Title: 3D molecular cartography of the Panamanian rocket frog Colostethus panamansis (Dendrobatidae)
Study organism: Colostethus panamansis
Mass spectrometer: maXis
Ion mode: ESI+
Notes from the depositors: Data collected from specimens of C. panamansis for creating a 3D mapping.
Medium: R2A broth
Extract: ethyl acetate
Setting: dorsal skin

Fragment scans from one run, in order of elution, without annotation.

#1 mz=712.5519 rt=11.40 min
Mass	norm. int. [%]
164.0211	100
575.5571	67
549.5374	63
712.5498	49
120.9795	44
571.5153	42
669.5043	41
572.5151	36
550.5353	29
671.5148	14
237.2428	12
573.5236	11
551.5645	11
670.4985	10
415.2745	10
339.3183	9
401.2319	9
97.0738	9
308.3256	9
321.2684	7
301.1451	7
109.1078	7

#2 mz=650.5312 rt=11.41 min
Mass	norm. int. [%]
509.4989	100
395.3059	28
510.5030	24
337.2706	17
335.2528	15
174.9904	13
396.2987	12
225.2398	12
305.2907	11
265.1282	10
425.1214	9
158.9932	9
511.4997	8
385.2017	8
423.3519	7
111.0542	7
219.0993	7
437.1368	7
95.0947	7
305.1706	7
648.5513	7
648.6185	7

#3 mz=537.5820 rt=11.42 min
Mass	norm. int. [%]
282.3020	100
281.3212	40
283.3037	23
299.3283	10
243.0845	9
501.2239	9
300.3325	8
463.3266	8
419.0478	8
301.0707	8
99.0522	8
283.0503	7
503.2918	7
149.0374	7
178.0345	7
173.1486	7
355.1049	7
259.1526	7
399.2785	7
286.0925	7
461.3160	7
241.1352	6

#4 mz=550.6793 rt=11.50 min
Mass	norm. int. [%]
550.6763	100
547.5404	10
299.9789	10
283.9731	10
548.2468	10
164.0538	8
398.3373	8
285.0320	8
211.0396	8
282.9713	8
374.2417	8
547.4379	7
282.3115	7
285.9745	7
293.1664	7
100.0838	7
210.2008	7
295.9723	7
494.0436	6
441.0146	6
504.2717	6
355.1054	6

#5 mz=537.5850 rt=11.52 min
Mass	norm. int. [%]
282.3036	100
283.3078	27
299.3334	16
281.3163	9
283.0512	9
355.0994	9
462.3126	7
206.1058	6
225.0639	6
535.3498	5
223.0931	5
128.0800	5
199.1018	5
135.1156	5
292.1685	4
176.0771	4
321.2697	4
188.0868	4
295.2109	4
163.0895	4
284.3091	4
256.2789	4

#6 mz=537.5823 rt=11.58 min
Mass	norm. int. [%]
282.3014	100
283.3050	33
281.3172	22
256.2844	15
311.3154	13
299.3307	13
284.3118	11
300.3424	8
247.1343	7
299.0861	6
99.0540	6
268.2903	6
145.1150	6
191.0827	5
136.0901	5
201.1107	5
461.3101	5
486.3500	5
195.1201	5
301.0904	5
303.0572	5
284.0584	4

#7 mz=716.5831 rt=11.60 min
Mass	norm. int. [%]
575.5514	100
577.5688	78
576.5588	38
164.0210	17
578.5706	15
237.2415	10
572.5197	8
265.2782	7
551.5433	6
280.2850	6
247.2595	5
135.1311	5
550.5482	5
339.3206	4
670.5134	4
239.2579	4

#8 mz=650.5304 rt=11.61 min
Mass	norm. int. [%]
509.5013	100
510.5005	24
254.2708	13
648.6091	13
647.6009	10
158.9914	10
648.4999	9
647.5175	9
368.4120	8
337.2619	8
225.2385	8
137.1073	8
174.9926	7
177.0146	6
395.3076	6
193.0026	5
411.2953	5
337.1365	5
123.1248	5
124.9853	5
319.2666	5
396.3032	4

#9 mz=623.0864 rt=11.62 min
Mass	norm. int. [%]
623.0855	100
540.0543	97
558.0663	35
478.0304	35
476.0350	27
394.0067	23
456.0278	22
414.0134	16
416.0092	15
331.9825	13
351.9915	11
541.0555	11
289.9700	7
352.9793	6
458.0199	6
309.9803	5
374.0009	5
353.9894	5
287.9708	5
479.0264	5
291.9646	5
290.9499	5

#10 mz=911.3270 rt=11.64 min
Mass	norm. int. [%]
554.0587	100
555.0580	16
556.0502	13
103.0842	9
285.0186	8
251.1394	7
909.5123	7
117.1036	7
236.1270	7
269.2282	6
553.2695	6
855.7060	6
347.1652	6
419.7733	6
444.2713	6
535.2636	6
760.5493	6
413.3186	6
699.6731	6
501.2241	6
339.0532	5
407.2716	5

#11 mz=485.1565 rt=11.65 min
Mass	norm. int. [%]
485.1508	100
301.0944	52
302.0868	48
227.0563	33
226.0694	29
225.0631	26
223.0861	25
299.0888	20
357.1016	17
300.0888	16
285.0577	15
228.0671	14
169.0638	12
282.0853	11
224.0859	11
270.0212	10
283.0853	10
248.1053	10
103.0414	10
249.0125	10
261.1539	9
107.0836	9

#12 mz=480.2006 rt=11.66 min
Mass	norm. int. [%]
299.0876	100
223.0822	96
225.0624	87
300.0858	26
224.0859	23
281.0741	22
226.0649	19
301.0876	19
355.1025	16
356.0995	10
207.0477	10
227.0448	9
227.0623	9
167.0682	9
434.2324	9
283.0502	8
297.1102	8
285.0388	7
432.2472	4
305.0422	4
149.0614	4

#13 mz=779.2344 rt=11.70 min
Mass	norm. int. [%]
554.0514	100
777.6156	28
556.0479	15
103.0813	14
147.1153	12
229.1243	12
223.0815	11
764.5759	10
177.1250	9
777.5121	9
301.1670	9
357.1091	9
476.0915	9
762.5328	9
271.1348	8
356.1086	8
103.0348	8
193.0973	8
776.6460	8
456.1521	8
508.2178	8
112.0546	8

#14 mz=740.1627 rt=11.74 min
Mass	norm. int. [%]
740.1721	100
242.1614	25
164.0215	22
185.0942	14
738.5565	11
202.0926	9
120.9812	9
577.5652	8
597.5297	8
601.5492	7
599.5743	7
603.5931	7
695.5285	6
597.4824	6
575.5699	6
155.0771	5
141.0646	5
697.5229	5
157.1355	5
368.4292	5
186.0996	5
211.2539	4

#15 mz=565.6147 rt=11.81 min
Mass	norm. int. [%]
310.3376	100
282.3048	99
311.3410	32
299.3313	27
283.3104	14
327.3600	12
281.3182	11
309.3557	11
284.3105	11
338.3838	7
283.2806	7
565.6084	5
328.3493	5
312.3507	4
267.1471	4
327.4056	4
165.1029	4
300.3351	4

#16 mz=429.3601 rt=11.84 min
Mass	norm. int. [%]
429.3544	100
368.4260	16
427.2738	14
387.2258	10
209.1475	9
199.1241	8
162.1070	8
139.1252	8
385.3074	7
382.3076	7
182.1426	7
301.1594	7
179.1910	7
298.1897	7
147.1356	7
255.1362	6
165.0501	6
369.1270	6
109.1137	6
123.0485	6
165.0694	6
177.1759	6

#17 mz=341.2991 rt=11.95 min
Mass	norm. int. [%]
341.2984	100
298.1971	10
339.2576	9
208.1079	9
119.0226	9
271.1936	9
195.0521	8
110.0689	8
147.0878	8
326.1619	7
323.1607	7
211.1264	7
107.0983	7
275.2186	7
297.1702	7
183.1268	7
159.1006	6
197.1039	6
322.3259	6
237.1358	6
120.0916	6
259.1843	6

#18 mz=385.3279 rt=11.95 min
Mass	norm. int. [%]
385.3275	100
368.4236	12
369.4478	7
191.0888	5
161.0692	5
383.3122	5
244.1078	5
137.1109	5
383.4397	5
136.0892	4
191.2042	4
321.0767	4
213.1264	4
277.1471	4
184.0880	4
239.1777	4
262.1061	4
221.1474	4
230.1543	4
242.0846	3
242.0573	3
327.2054	3

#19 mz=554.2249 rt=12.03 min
Mass	norm. int. [%]
355.1013	100
299.0880	96
223.0830	92
225.0630	85
285.0349	59
356.1043	37
300.0887	33
371.1355	20
357.1010	20
224.0836	19
281.0747	19
303.0453	19
286.0340	14
226.0635	13
267.0244	13
373.1149	12
269.0058	10
227.0590	9
301.0892	8
167.0712	8
287.0319	8
359.0608	6

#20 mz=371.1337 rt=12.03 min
Mass	norm. int. [%]
368.4194	100
369.4245	56
285.0372	45
355.1067	17
299.0912	16
303.0447	13
284.9956	10
286.0412	10
267.0295	9
265.0446	7
283.0288	7
268.0319	7
300.0895	7
170.0531	6
226.0500	5
279.1376	5
116.1174	5
142.1299	5
267.0601	5
123.1338	5
266.0865	5
156.1238	5

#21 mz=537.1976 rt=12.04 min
Mass	norm. int. [%]
282.3041	100
355.1057	37
285.0376	31
299.0935	28
225.0626	27
283.3047	27
223.0777	26
356.1056	16
281.3182	13
224.0820	12
286.0345	10
227.0585	9
197.0955	8
132.0939	8
300.0861	8
299.3369	8
281.0843	8
124.0967	7
507.2428	7
386.1182	6
503.3124	6
191.0889	6

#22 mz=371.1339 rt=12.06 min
Mass	norm. int. [%]
368.4233	100
369.4301	52
285.0297	22
267.0225	19
183.1285	15
268.9964	12
355.1056	10
173.1372	9
204.1029	8
268.0211	8
308.1522	8
270.3112	8
109.1108	7
243.2694	7
283.0809	7
304.0410	7
190.8667	7
281.0838	7
113.1041	7
284.3217	6
300.0930	6
107.0965	6

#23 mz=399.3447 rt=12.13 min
Mass	norm. int. [%]
399.3483	100
336.2558	11
397.3221	4
179.1273	4
355.2394	3
113.0701	3
291.1759	3
181.1560	3
192.1624	3
237.1287	3
250.0693	2
380.3335	2
208.1222	2
286.0487	2
296.2198	2
379.0746	2
196.1957	2
98.9949	2
157.1471	2
334.2448	2
394.2514	2
179.1885	2

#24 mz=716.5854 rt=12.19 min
Mass	norm. int. [%]
575.5530	100
577.5677	56
576.5526	43
578.5707	17
265.2726	15
237.2448	11
219.2304	11
109.1127	9
121.1129	9
280.2843	9
670.5142	8
550.5360	8
714.5504	8
321.1956	7
573.5340	7
669.5045	7
589.5421	7
161.1469	7
137.1418	6
142.1489	6
339.3229	6
713.5659	6

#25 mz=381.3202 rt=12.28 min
Mass	norm. int. [%]
381.3218	100
291.1971	58
336.2603	42
301.1460	37
180.1201	23
234.1395	23
292.2008	20
337.2618	18
126.1003	18
279.1938	13
238.1439	10
121.1101	10
206.1389	10
115.0842	10
265.1805	10
306.2426	10
149.0699	9
112.0855	9
216.1370	9
264.2040	7
295.1752	7
235.1355	7

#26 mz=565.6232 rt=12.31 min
Mass	norm. int. [%]
310.3377	100
282.3064	78
299.3325	22
311.3399	19
327.3645	18
322.3397	12
309.3550	11
283.3148	11
338.3649	11
281.3300	11
280.2945	9
312.3455	9
328.3898	9
521.3152	8
345.1808	7
563.4141	7
154.1066	7
334.0691	7
126.1108	7
211.1550	6
285.0856	6
562.4289	6

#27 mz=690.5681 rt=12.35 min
Mass	norm. int. [%]
549.5393	100
550.5394	47
551.5433	18
95.0919	12
311.2908	10
237.2433	10
280.2915	9
135.1302	9
239.2558	6
313.2985	5
552.5649	4
238.2478	4
109.1116	4
123.1256	4

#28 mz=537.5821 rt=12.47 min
Mass	norm. int. [%]
282.3034	100
283.3056	23
299.3284	20
281.3142	17
461.3198	9
300.3325	8
284.0580	5

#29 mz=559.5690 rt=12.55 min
Mass	norm. int. [%]
559.5690	100
192.0501	5
179.1686	5
515.3518	5
181.0773	5
193.1415	5
287.0324	5
227.0624	4
164.1282	4
557.4648	4
244.1348	4
388.3613	4
203.0869	4
355.0268	4
138.1514	4
121.0729	4
303.9705	4
293.1925	4
339.1622	4
202.0450	4
501.1888	4
550.1467	4

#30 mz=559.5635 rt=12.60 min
Mass	norm. int. [%]
559.5708	100
557.4656	8
176.0734	5
109.1066	4
268.0742	4
368.1992	4
283.1358	4
249.2145	4
289.1088	4
256.2636	4
233.1079	4
232.0376	4
269.0228	4
523.5366	3
269.1281	3
317.0225	3
321.1501	3
515.2787	3
124.1554	3
556.2502	3
123.1164	3
557.6369	3

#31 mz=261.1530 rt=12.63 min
Mass	norm. int. [%]
261.1532	100
124.0942	8
137.1043	7
147.0958	7
154.1419	7
217.1213	6
235.1936	6
149.0977	6
221.1948	5
203.1119	5

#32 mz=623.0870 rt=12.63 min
Mass	norm. int. [%]
623.0916	100
540.0559	85
478.0331	33
558.0703	24
394.0047	23
476.0382	18
456.0289	16
541.0679	12
416.0051	12
414.0162	11
331.9806	8
274.9584	6
329.9873	6
289.9683	6
206.9878	5
351.9939	5
243.9617	5
352.9856	5
458.0373	5
283.2873	4
125.9983	4
269.0073	4

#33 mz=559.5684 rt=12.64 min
Mass	norm. int. [%]
559.5672	100
306.1761	4
161.1526	4
557.4860	3
444.3235	3
501.4350	3
122.0460	3
123.0500	3
175.0972	3
314.0753	3
371.2239	3
557.2907	2
109.1097	2
303.0890	2
210.0790	2
372.1242	2
496.2928	2
556.2474	2
359.1010	2
235.1814	2
135.1287	2
473.4786	2

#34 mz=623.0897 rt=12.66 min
Mass	norm. int. [%]
623.0853	100
540.0538	88
478.0345	34
558.0655	33
394.0075	23
476.0371	19
456.0273	12
416.0085	12
541.0569	9
414.0093	7
287.9730	7
559.0694	7
331.9823	6
289.9750	5
412.0123	5
333.9754	5
245.9631	5
392.0089	4
351.9903	4
602.0782	4
331.0280	4

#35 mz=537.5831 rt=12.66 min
Mass	norm. int. [%]
282.3041	100
281.3187	21
299.3301	18
283.3101	17

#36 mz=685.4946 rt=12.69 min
Mass	norm. int. [%]
685.4924	100
682.3337	9
553.3933	4
218.0031	4
612.4509	4
609.4571	4
496.3390	4
270.1822	4
355.1050	4
133.0974	4
495.3100	4
189.1776	4
363.2072	4
227.1251	3
158.1378	3
666.5403	3
207.1215	3
316.1766	3
547.3734	3
497.3185	3
355.1690	3
123.0881	3

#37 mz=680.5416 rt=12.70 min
Mass	norm. int. [%]
495.3076	100
551.3759	72
607.4456	60
663.5156	42
608.4449	39
552.3799	33
496.3040	23
439.2403	23
664.5060	17
677.5034	13
209.0998	10
553.3760	8
678.3691	8
147.1288	8
135.0949	7
383.1745	7
184.0858	7
678.5119	6
609.4424	6
483.3944	6
609.2418	6
321.1598	6

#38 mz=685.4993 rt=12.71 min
Mass	norm. int. [%]
685.5004	100
325.1958	3
403.0120	3
553.3803	3
338.0891	3
114.0742	3
227.0415	3
403.3452	3
341.0471	3
166.0799	2
209.1025	2
137.1084	2
197.9857	2
245.1550	2
683.5777	2
371.1906	2
218.0016	2
249.1347	2
554.3726	2
665.5013	2
317.2531	2
328.2564	2

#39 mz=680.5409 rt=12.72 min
Mass	norm. int. [%]
495.3055	100
551.3753	91
607.4412	58
663.5056	50
496.3076	44
608.4431	37
552.3831	33
664.5221	28
439.2444	15
678.5093	14
440.2449	11
677.5099	11
497.3125	10
616.5397	9
591.3336	8
632.4558	8
496.2543	8
536.5350	7
439.1953	6
641.3232	6
553.3929	6
589.3062	6

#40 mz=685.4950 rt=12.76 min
Mass	norm. int. [%]
685.4971	100
553.3876	3
497.3235	3
609.4510	3
665.5345	2
498.3123	2
664.5180	2
440.2530	2
263.1268	2
267.1580	2
554.4169	2
299.0727	2
339.9880	2
181.1835	2
118.0955	2
269.1186	2
359.0571	2
412.4225	2
552.3841	2
271.1849	2
173.9865	1
239.2779	1

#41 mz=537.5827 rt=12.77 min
Mass	norm. int. [%]
282.3049	100
283.3109	29
299.3355	23
281.3172	15
300.3354	8
310.3329	6
284.3118	5

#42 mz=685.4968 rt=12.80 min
Mass	norm. int. [%]
685.4937	100
683.5052	4
616.5464	3
496.3149	3
609.4428	3
615.5666	3
497.3267	3
552.3876	3
549.5429	2
251.1516	2
223.0860	2
157.1354	2
441.2605	2
608.4459	2
683.4561	2
117.1090	2
653.3318	2
664.5132	1
249.1320	1
111.1389	1
519.4888	1
237.1266	1

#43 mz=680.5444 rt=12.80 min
Mass	norm. int. [%]
551.3760	100
495.3056	76
607.4480	74
663.5114	42
664.5176	32
608.4467	29
439.2455	29
496.3109	28
552.3826	26
553.3824	18
497.3166	9
609.4484	8
495.1917	6
615.5634	5
592.2894	5
609.5219	5
451.2250	5
677.5669	4
496.3633	4
363.2073	4
380.1838	4
495.8559	4

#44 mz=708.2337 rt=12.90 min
Mass	norm. int. [%]
708.2313	100
358.1039	51
355.1004	45
357.1012	42
361.0571	34
299.0941	30
356.1001	26
225.0841	22
373.1299	21
285.0346	19
360.0599	16
359.0550	16
301.0873	16
431.1161	15
302.0838	15
287.0415	14
362.0590	14
223.0795	13
374.1329	12
224.0861	12
551.3786	12
359.1070	11

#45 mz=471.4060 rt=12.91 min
Mass	norm. int. [%]
471.4053	100
469.2397	10
171.0970	5
325.1787	5
469.4984	5
241.1424	5
347.7910	4
338.0417	4
283.1739	4
363.0250	4
323.2126	4
297.1480	4
223.0978	4
362.3342	4
408.2052	4
153.0994	4
159.9126	4
203.1162	4
328.1401	4
145.1113	3
208.9992	3
207.0799	3

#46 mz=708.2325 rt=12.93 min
Mass	norm. int. [%]
708.2339	100
357.0991	59
355.1007	32
356.1014	30
358.0981	28
301.0850	25
223.0815	23
299.0939	22
371.1428	20
362.0585	19
375.1222	19
373.1292	19
361.0566	18
431.1310	16
224.0854	16
300.0851	15
302.0919	15
432.1197	15
225.0799	14
372.1389	14
607.4484	14
359.0596	13

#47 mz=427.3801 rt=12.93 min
Mass	norm. int. [%]
427.3765	100
298.1776	11
184.9953	10
384.1071	9
380.3026	7
181.1002	7
248.1706	7
171.0805	6
311.0413	6
425.3297	6
341.1882	6
107.0867	6
205.0958	6
336.2491	5
256.1224	5
367.2041	5
295.1153	5
179.0815	5
368.2563	5
121.0769	5
176.2004	5
223.1113	5

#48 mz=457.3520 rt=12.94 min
Mass	norm. int. [%]
457.3518	100
114.1032	10
123.0522	10
455.3476	9
413.3156	7
348.2596	7
455.1848	7
222.1297	7
137.0847	7
209.0618	7
297.1200	7
197.1140	6
258.0998	6
398.2660	6
341.1974	6
151.0865	6
415.2727	6
397.2157	6
264.1345	5
192.0956	5
412.1904	5
217.0750	5

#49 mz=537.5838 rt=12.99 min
Mass	norm. int. [%]
282.3046	100
283.3098	18
281.3156	17
299.3299	15
133.1063	5
300.3431	5
286.0662	4

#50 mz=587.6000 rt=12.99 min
Mass	norm. int. [%]
587.6005	100
314.3007	8
115.0799	8
149.1477	6
270.9909	6
313.2944	6
136.1545	6
375.2675	6
311.2908	6
193.0323	6
113.0700	6
348.2888	6
567.3874	5
271.1391	5
250.1935	5
117.0955	5
96.0939	5
179.1010	5
471.4157	5
555.0499	5
178.1079	5
251.0653	5

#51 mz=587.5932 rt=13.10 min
Mass	norm. int. [%]
587.5999	100
311.2823	7
227.0663	5
585.5677	5
385.2309	5
123.0979	5
132.9997	5
241.0437	5
254.1252	5
585.2927	5
447.1255	5
290.2288	5
203.1274	5
332.1919	5
351.0230	5
287.1592	5
434.1221	5
291.0698	4
525.1918	4
223.0438	4
584.3228	4
283.2959	4

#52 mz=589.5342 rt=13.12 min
Mass	norm. int. [%]
587.5984	100
589.5303	35
587.5079	25
489.4645	8
196.1187	8
309.1776	7
311.2719	6
313.0968	6
587.2388	6
347.2811	6
543.3118	6
149.1415	5
142.8853	5
185.0949	5
166.1425	5
227.1067	5
561.4690	5
249.1335	5
586.4778	5
237.2532	5
473.2216	5
531.2878	5

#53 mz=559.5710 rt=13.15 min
Mass	norm. int. [%]
559.5712	100
279.0634	6
401.2488	6
134.9207	5
137.0748	5
176.0863	5
270.1855	5
316.2330	5
557.4932	5
153.0801	5
254.0408	5
347.2811	5
120.0809	5
295.1393	4
303.0966	4
325.1928	4
167.0724	4
181.0960	4
543.3184	4
541.4073	4
246.1043	4
343.1632	4

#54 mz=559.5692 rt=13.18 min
Mass	norm. int. [%]
559.5700	100
121.1149	10
557.2456	6
428.2469	5
232.0500	4
335.1603	4
287.0262	4
349.1742	4
165.1024	4
557.4789	4
151.0630	3
209.1365	3
459.1193	3
293.1035	3
350.1320	3
257.0465	3
351.1543	3
274.1224	3
123.0492	3
177.1179	3
522.2981	3
226.0641	3

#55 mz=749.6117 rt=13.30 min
Mass	norm. int. [%]
749.6147	100
197.0997	24
747.5753	18
282.0402	9
447.3535	9
546.4507	8
200.0066	8
286.1469	7
198.1093	7
137.0744	7
269.1793	7
209.1015	7
234.2037	7
189.1356	6
714.4727	6
211.1151	6
173.1303	6
270.1777	6
435.2984	6
184.0851	6
747.6278	6
357.0642	6

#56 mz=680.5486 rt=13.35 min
Mass	norm. int. [%]
495.3100	100
551.3784	98
607.4457	97
552.3752	55
663.5112	48
664.5154	37
496.3117	25
608.4515	24
439.2387	23
383.1665	12
609.4556	10
497.3183	8
677.3646	7
564.5231	6
553.3824	6
665.5157	6
289.0472	6
209.1268	5
284.2309	5
333.3231	5
677.5156	5
263.0085	5

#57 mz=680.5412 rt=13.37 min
Mass	norm. int. [%]
551.3785	100
495.3088	97
607.4426	74
552.3798	40
663.5100	35
608.4554	27
496.3120	24
439.2462	23
664.5190	19
609.4559	8
553.3752	5
665.5230	4
591.3336	4

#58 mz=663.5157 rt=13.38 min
Mass	norm. int. [%]
495.3114	100
551.3790	48
439.2384	33
607.4458	32
608.4483	26
496.3131	22
552.3824	21
663.5110	15
440.2425	12
383.1754	7
661.5828	6
203.0512	5
328.1189	5
551.3196	5
546.3074	5
272.0414	5
497.3311	5
209.0971	5
123.0508	5
198.1008	4
496.2519	4
210.1379	4

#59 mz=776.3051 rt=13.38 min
Mass	norm. int. [%]
355.1013	100
299.0869	61
359.0631	58
356.0990	47
223.0828	43
429.1293	41
371.1317	32
285.0348	31
357.0976	20
167.0673	18
430.1297	18
224.0844	15
373.1187	13
281.0764	13
225.0697	13
360.0702	13
372.1365	12
431.1230	12
297.1141	11
445.1590	11
226.0720	11
300.0884	11

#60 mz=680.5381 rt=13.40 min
Mass	norm. int. [%]
551.3760	100
495.3097	76
607.4446	60
663.5124	49
552.3771	39
496.3130	27
608.4493	27
439.2410	22
664.5105	18
609.4550	9
665.5249	7
383.1774	6
440.2464	4

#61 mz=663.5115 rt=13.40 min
Mass	norm. int. [%]
495.3091	100
551.3721	63
607.4402	37
439.2431	35
552.3796	25
496.3127	24
440.2435	16
608.4406	14
663.5035	9
497.3153	6
383.1787	6
303.2020	5
363.2044	4

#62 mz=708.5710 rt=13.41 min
Mass	norm. int. [%]
551.3770	100
607.4431	98
495.3037	56
663.5156	51
552.3718	36
496.3163	23
608.4463	21
440.2388	15
664.5002	14
439.2503	11
609.4580	8
363.0542	7
492.2348	7
708.5786	7
497.3085	6
179.1238	6
355.0623	6
181.1360	5
427.3111	5
397.0056	5
191.1534	5
571.5240	5

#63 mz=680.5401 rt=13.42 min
Mass	norm. int. [%]
551.3772	100
495.3110	84
607.4435	79
663.5140	44
552.3814	35
608.4471	33
439.2421	31
496.3129	26
664.5154	22
609.4501	8
553.3795	7
440.2475	6
665.5191	5
383.1676	5
